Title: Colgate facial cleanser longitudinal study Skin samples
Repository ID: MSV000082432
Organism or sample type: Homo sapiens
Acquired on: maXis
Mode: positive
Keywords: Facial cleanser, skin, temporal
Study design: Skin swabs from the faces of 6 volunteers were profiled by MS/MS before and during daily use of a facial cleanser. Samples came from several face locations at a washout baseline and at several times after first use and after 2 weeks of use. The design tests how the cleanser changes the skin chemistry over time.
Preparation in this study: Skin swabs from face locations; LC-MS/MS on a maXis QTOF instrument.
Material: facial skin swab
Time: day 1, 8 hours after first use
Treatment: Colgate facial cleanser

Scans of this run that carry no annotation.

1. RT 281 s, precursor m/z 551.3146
{"mz_values": [551.317, 549.294, 549.389, 335.186, 549.343, 251.136, 323.185, 207.095, 235.086, 115.957, 127.109, 415.158, 533.274, 277.199, 249.148, 97.095, 101.062, 125.095, 164.110, 221.142, 249.107, 99.075, 267.191, 395.195, 337.103, 361.171, 531.294, 453.951],
 "intensity_values": [100, 54, 46, 27, 24, 23, 19, 18, 17, 16, 15, 15, 15, 15, 14, 13, 13, 13, 13, 13, 13, 13, 13, 12, 12, 12, 12, 11]}

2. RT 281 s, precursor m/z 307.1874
{"mz_values": [307.186, 171.013, 105.072, 188.159, 159.034, 167.070, 289.176, 202.014, 120.089, 95.083, 109.101, 243.119, 217.125, 221.114, 125.054, 149.129, 153.097, 172.991, 181.091, 209.123, 234.152, 263.229, 165.092, 229.069, 272.201, 283.026, 183.136, 282.068],
 "intensity_values": [100, 98, 92, 89, 88, 81, 78, 77, 76, 74, 74, 72, 70, 68, 66, 63, 61, 61, 61, 61, 61, 53, 52, 52, 49, 49, 48, 48]}

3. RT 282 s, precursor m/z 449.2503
{"mz_values": [449.250, 447.265, 259.164, 127.116, 137.094, 393.250, 163.110, 249.140, 393.226, 171.101, 149.023, 183.102, 249.114, 176.079, 307.148, 107.050, 385.287, 187.117, 109.004, 217.120, 331.146, 270.250, 405.272, 430.352, 406.235, 416.282, 431.244, 235.097],
 "intensity_values": [100, 38, 24, 21, 19, 19, 18, 18, 18, 18, 17, 17, 17, 17, 17, 16, 16, 16, 16, 15, 15, 15, 15, 15, 15, 15, 15, 14]}

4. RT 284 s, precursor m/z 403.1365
{"mz_values": [403.140, 373.088, 401.224, 171.138, 388.106, 380.140, 375.101, 313.069, 363.225, 105.054, 163.074, 211.029, 358.104, 389.118, 385.205, 274.188, 359.199, 329.060, 259.074, 312.052, 385.244, 225.157, 369.213, 342.169, 347.237, 230.139, 245.189, 252.057],
 "intensity_values": [100, 72, 26, 15, 14, 13, 13, 12, 12, 12, 11, 11, 11, 11, 11, 11, 11, 11, 10, 10, 9, 9, 9, 8, 8, 8, 8, 8]}

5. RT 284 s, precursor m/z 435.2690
{"mz_values": [435.273, 433.255, 433.219, 233.147, 335.175, 184.071, 273.145, 265.099, 336.182, 107.078, 301.124, 277.217, 123.040, 173.096, 351.217, 89.059, 151.005, 234.180, 334.206, 143.082, 166.081, 187.068, 223.129, 418.256, 234.157, 255.126, 298.213, 353.137],
 "intensity_values": [100, 60, 18, 14, 12, 11, 10, 10, 10, 10, 9, 8, 8, 8, 8, 7, 7, 7, 7, 7, 7, 7, 7, 7, 7, 7, 7, 7]}

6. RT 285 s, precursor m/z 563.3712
{"mz_values": [563.367, 561.333, 249.144, 371.146, 348.151, 560.320, 137.062, 199.136, 377.221, 403.257, 545.295, 467.266, 379.214, 113.063, 163.064, 267.134, 93.069, 237.124, 307.184, 561.268, 145.085, 418.258, 161.129, 189.101, 257.208, 313.177, 367.176, 376.154],
 "intensity_values": [100, 22, 8, 8, 7, 7, 5, 4, 4, 4, 4, 4, 4, 4, 4, 4, 4, 4, 4, 4, 4, 4, 3, 3, 3, 3, 3, 3]}

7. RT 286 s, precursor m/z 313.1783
{"mz_values": [149.058, 295.227, 125.096, 295.183, 311.223, 135.070, 165.094, 277.180, 105.071, 151.110, 148.122, 294.170, 171.067, 216.064, 194.153, 311.174, 199.138, 170.101, 267.191, 111.079, 114.061, 311.138, 239.058, 271.263, 107.082, 225.113, 293.226, 153.155],
 "intensity_values": [100, 38, 38, 35, 35, 33, 32, 29, 28, 28, 26, 26, 25, 24, 24, 22, 22, 21, 20, 19, 19, 18, 17, 17, 16, 16, 16, 15]}

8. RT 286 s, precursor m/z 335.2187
{"mz_values": [335.216, 333.206, 295.122, 307.153, 191.068, 191.107, 319.240, 299.168, 281.194, 189.071, 168.077, 233.094, 165.129, 276.081, 159.065, 333.260, 109.096, 280.142, 319.181, 227.061, 170.102, 287.283, 300.817, 277.172, 320.062, 175.069, 190.096, 299.109],
 "intensity_values": [100, 14, 10, 7, 7, 7, 6, 6, 6, 6, 6, 6, 5, 5, 5, 5, 5, 5, 5, 4, 4, 4, 4, 4, 4, 4, 4, 4]}

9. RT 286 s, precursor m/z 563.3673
{"mz_values": [563.367, 561.336, 561.306, 543.337, 350.193, 150.055, 167.062, 365.154, 405.221, 196.140, 419.245, 199.103, 401.224, 151.039, 167.111, 465.234, 546.286, 125.054, 204.135, 254.146, 177.111, 315.209, 213.168, 447.264, 463.269, 444.242, 361.161, 421.267],
 "intensity_values": [100, 26, 20, 9, 8, 7, 7, 7, 7, 7, 6, 6, 6, 6, 6, 6, 6, 6, 6, 6, 5, 5, 5, 5, 5, 5, 5, 5]}

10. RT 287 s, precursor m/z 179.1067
{"mz_values": [179.109, 123.046, 119.011, 151.068],
 "intensity_values": [100, 13, 5, 4]}

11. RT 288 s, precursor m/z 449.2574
{"mz_values": [449.264, 431.251, 121.042, 447.231, 447.273, 175.083, 351.213, 331.133, 191.144, 349.197, 247.176, 127.071, 153.129, 93.041, 243.115, 411.332, 335.232, 184.070, 269.140, 125.099, 147.040, 283.152, 293.133, 331.183, 162.063, 187.107, 447.188, 209.081],
 "intensity_values": [100, 16, 15, 14, 14, 10, 10, 10, 7, 7, 6, 6, 6, 6, 6, 6, 5, 5, 5, 5, 5, 5, 5, 5, 5, 5, 5, 5]}

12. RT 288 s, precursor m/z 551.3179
{"mz_values": [551.318, 549.306, 549.374, 123.042, 275.120, 531.297, 350.201, 323.140, 337.098, 265.142, 327.219, 291.176, 191.107, 251.115, 253.132, 249.154, 333.171, 532.362, 512.278, 188.117, 268.155, 366.222, 266.151, 437.240, 175.074, 310.195, 349.189, 439.198],
 "intensity_values": [100, 62, 57, 27, 24, 23, 22, 22, 21, 21, 18, 18, 17, 17, 17, 17, 16, 16, 16, 15, 15, 15, 15, 15, 14, 14, 14, 14]}

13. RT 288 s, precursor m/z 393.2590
{"mz_values": [391.202, 391.233, 391.168, 93.070, 321.217, 335.151, 164.082, 376.286, 167.034, 247.178, 195.133, 117.066, 205.162, 121.037, 173.128, 150.021, 275.137, 365.310, 85.067, 135.080, 376.238, 293.201, 370.242, 199.147, 233.156, 375.269, 187.108, 308.188],
 "intensity_values": [100, 88, 70, 66, 63, 59, 57, 57, 55, 54, 53, 51, 48, 47, 44, 43, 43, 43, 43, 43, 42, 41, 41, 40, 40, 40, 39, 38]}

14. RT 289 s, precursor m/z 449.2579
{"mz_values": [449.257, 431.247, 120.046, 165.093, 447.241, 277.150, 429.309, 190.132, 434.263, 178.084, 219.131, 413.315, 134.106, 195.082, 107.083, 259.039, 289.178, 447.301, 208.138, 274.248, 331.121, 255.171, 387.214, 334.172, 413.253, 447.189, 413.929, 133.069],
 "intensity_values": [100, 21, 7, 7, 6, 6, 6, 6, 6, 5, 5, 5, 5, 5, 5, 5, 5, 5, 5, 5, 5, 5, 5, 4, 4, 4, 4, 4]}

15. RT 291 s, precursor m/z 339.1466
{"mz_values": [198.991, 337.103, 180.978, 293.203, 337.229, 337.193, 275.201, 125.093, 200.988, 207.105, 124.039, 97.100, 273.185, 111.081, 291.191, 267.112, 189.110, 207.183, 217.008, 163.150, 218.010, 286.231, 157.118, 321.211, 216.140, 283.197, 99.075, 181.980],
 "intensity_values": [100, 62, 40, 18, 17, 15, 13, 9, 9, 9, 8, 8, 8, 7, 7, 7, 7, 7, 7, 7, 6, 6, 6, 6, 6, 6, 6, 5]}

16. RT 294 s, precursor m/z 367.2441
{"mz_values": [365.136, 365.225, 99.045, 125.097, 281.139, 365.182, 324.783, 252.164, 252.078, 313.171, 158.084, 172.150, 349.247, 207.136, 183.096, 165.089, 215.180, 181.081, 302.112, 319.226, 351.212, 179.111, 135.084, 151.108, 205.152, 261.216, 254.098, 349.141],
 "intensity_values": [100, 55, 47, 37, 33, 29, 28, 27, 24, 23, 22, 21, 21, 21, 20, 20, 20, 19, 19, 19, 19, 18, 18, 16, 16, 16, 15, 13]}

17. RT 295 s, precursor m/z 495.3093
{"mz_values": [495.308, 477.302, 183.098, 493.276, 253.141, 99.044, 237.149, 299.218, 461.326, 475.305, 215.134, 481.305, 475.334, 194.160, 379.217, 493.309, 121.046, 173.120, 245.185, 199.160, 187.113, 287.224, 345.247, 201.153, 337.101, 159.116, 193.090, 281.126],
 "intensity_values": [100, 56, 50, 49, 42, 39, 37, 37, 34, 32, 30, 30, 29, 28, 27, 27, 26, 26, 26, 26, 26, 25, 25, 24, 24, 24, 23, 23]}

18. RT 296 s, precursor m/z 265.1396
{"mz_values": [265.139, 183.104, 238.173, 93.071, 247.164, 157.113, 245.199, 163.076, 248.250, 92.055, 246.136, 263.163, 249.144, 200.142, 234.200],
 "intensity_values": [100, 13, 9, 9, 9, 9, 8, 8, 7, 7, 7, 7, 5, 5, 4]}

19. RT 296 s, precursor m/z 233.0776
{"mz_values": [215.164, 197.111, 215.125, 190.158, 160.010, 201.146, 187.130, 214.131, 157.085],
 "intensity_values": [100, 69, 69, 67, 61, 61, 60, 49, 14]}

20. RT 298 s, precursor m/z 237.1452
{"mz_values": [237.145, 121.102, 95.051, 165.092, 193.117],
 "intensity_values": [100, 8, 6, 6, 6]}

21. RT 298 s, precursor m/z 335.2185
{"mz_values": [335.217, 333.199, 333.140, 189.111, 111.078, 319.226, 181.163, 196.140, 108.087, 249.180, 253.142, 151.108, 256.177, 153.129, 213.125, 160.095, 288.198, 318.194, 110.099, 267.151, 289.180, 150.060, 317.193, 211.128, 317.278, 223.094, 316.281, 266.139],
 "intensity_values": [100, 15, 10, 7, 7, 6, 6, 6, 5, 5, 5, 5, 5, 5, 5, 5, 5, 5, 4, 4, 4, 4, 4, 4, 4, 4, 4, 3]}

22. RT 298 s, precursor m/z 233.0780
{"mz_values": [233.080, 215.167, 217.139, 203.124, 109.098],
 "intensity_values": [100, 27, 15, 14, 14]}

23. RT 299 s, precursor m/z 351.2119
{"mz_values": [351.213, 333.207, 349.199, 315.186, 121.102, 332.208, 349.165, 259.197, 249.139, 161.076, 334.208, 111.115, 313.182, 222.074, 123.074, 277.194, 191.070, 115.074, 205.191, 335.266, 333.243, 153.121, 165.036, 94.070, 99.079, 331.185, 333.173, 225.152],
 "intensity_values": [100, 22, 18, 18, 12, 11, 11, 10, 10, 10, 10, 9, 9, 9, 9, 9, 9, 8, 8, 8, 7, 7, 7, 7, 7, 6, 6, 6]}

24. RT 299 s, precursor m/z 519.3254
{"mz_values": [519.325, 517.304, 404.246, 403.242, 363.216, 499.304, 167.076, 379.223, 105.068, 277.180, 517.241, 171.102, 273.194, 162.076, 235.149, 189.124, 251.167, 389.276, 319.183, 349.212, 261.161, 441.307, 459.161, 391.209, 420.245, 125.092, 311.147, 193.159],
 "intensity_values": [100, 31, 12, 10, 8, 8, 7, 7, 7, 7, 7, 7, 7, 7, 7, 6, 6, 6, 6, 6, 6, 6, 6, 6, 6, 6, 6, 5]}

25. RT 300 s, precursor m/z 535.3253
{"mz_values": [535.321, 533.308, 151.074, 201.168, 249.147, 95.055, 351.213, 335.225, 517.325, 109.099, 279.157, 335.171, 341.937, 459.236, 516.304, 375.205, 263.157, 154.995, 233.158, 447.196, 335.199, 356.234, 419.268, 241.148, 294.146, 379.228, 245.147, 309.211],
 "intensity_values": [100, 75, 16, 16, 15, 14, 14, 14, 14, 13, 13, 13, 12, 11, 11, 11, 10, 10, 10, 10, 10, 10, 10, 10, 9, 9, 9, 9]}

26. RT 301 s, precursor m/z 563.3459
{"mz_values": [563.346, 561.335, 165.094, 235.124, 317.141, 361.205, 207.111, 111.084, 123.080, 275.160, 419.237, 261.153, 321.211, 191.138, 280.196, 283.168, 291.136, 402.321, 427.251, 450.208, 165.071, 421.221, 281.192, 81.069, 171.119, 219.137, 487.307, 165.129],
 "intensity_values": [100, 43, 10, 9, 9, 9, 8, 8, 7, 7, 7, 7, 7, 6, 6, 6, 6, 6, 6, 6, 6, 6, 6, 6, 6, 6, 6, 5]}

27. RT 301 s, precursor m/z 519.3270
{"mz_values": [519.334, 517.319, 517.295, 403.245, 125.096, 173.133, 461.286, 427.246, 184.125, 207.136, 336.292, 501.291, 111.082, 405.179, 319.192, 333.168, 395.194, 137.094, 209.152, 503.323, 299.060, 187.156, 207.106, 219.130, 291.166, 195.078, 289.183, 311.193],
 "intensity_values": [100, 50, 44, 26, 24, 17, 15, 14, 14, 14, 14, 14, 13, 13, 13, 13, 13, 12, 12, 12, 12, 12, 12, 12, 12, 11, 11, 11]}

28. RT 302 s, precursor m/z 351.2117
{"mz_values": [351.209, 251.129, 349.201, 209.151, 349.171, 207.068, 165.091, 195.083, 225.112, 243.213, 288.224, 294.128, 234.185, 289.216, 211.130, 349.252, 293.178, 305.183, 109.100, 189.106, 211.096, 239.117, 274.199, 169.099, 315.192, 311.052, 333.237, 267.149],
 "intensity_values": [100, 25, 24, 18, 15, 13, 12, 12, 12, 12, 12, 11, 10, 10, 9, 9, 9, 9, 9, 8, 8, 8, 8, 8, 8, 7, 7, 5]}

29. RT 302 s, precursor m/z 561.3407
{"mz_values": [561.334, 337.101, 559.307, 525.306, 264.137, 160.987, 224.135, 361.208, 327.231, 219.121, 247.124, 306.209, 375.216, 433.948, 459.286, 523.255, 246.132, 340.190, 342.160, 198.112, 293.177, 505.285, 261.122, 417.224, 558.258, 258.071, 259.138, 396.054],
 "intensity_values": [100, 17, 16, 14, 12, 12, 12, 12, 12, 11, 11, 11, 11, 11, 11, 10, 10, 10, 10, 10, 10, 10, 9, 9, 9, 9, 9, 9]}

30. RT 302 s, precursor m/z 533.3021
{"mz_values": [533.302, 531.361, 531.301, 143.100, 165.085, 291.158, 263.168, 337.094, 451.200, 109.060, 123.049, 316.150, 191.104, 118.087, 387.181, 171.069, 181.115, 517.315, 319.184, 227.177, 139.078, 515.298, 127.113, 111.076, 429.263, 289.166, 397.239, 213.102],
 "intensity_values": [100, 71, 47, 25, 25, 25, 23, 22, 22, 21, 21, 20, 19, 19, 19, 19, 19, 19, 18, 18, 17, 17, 17, 17, 16, 16, 16, 16]}
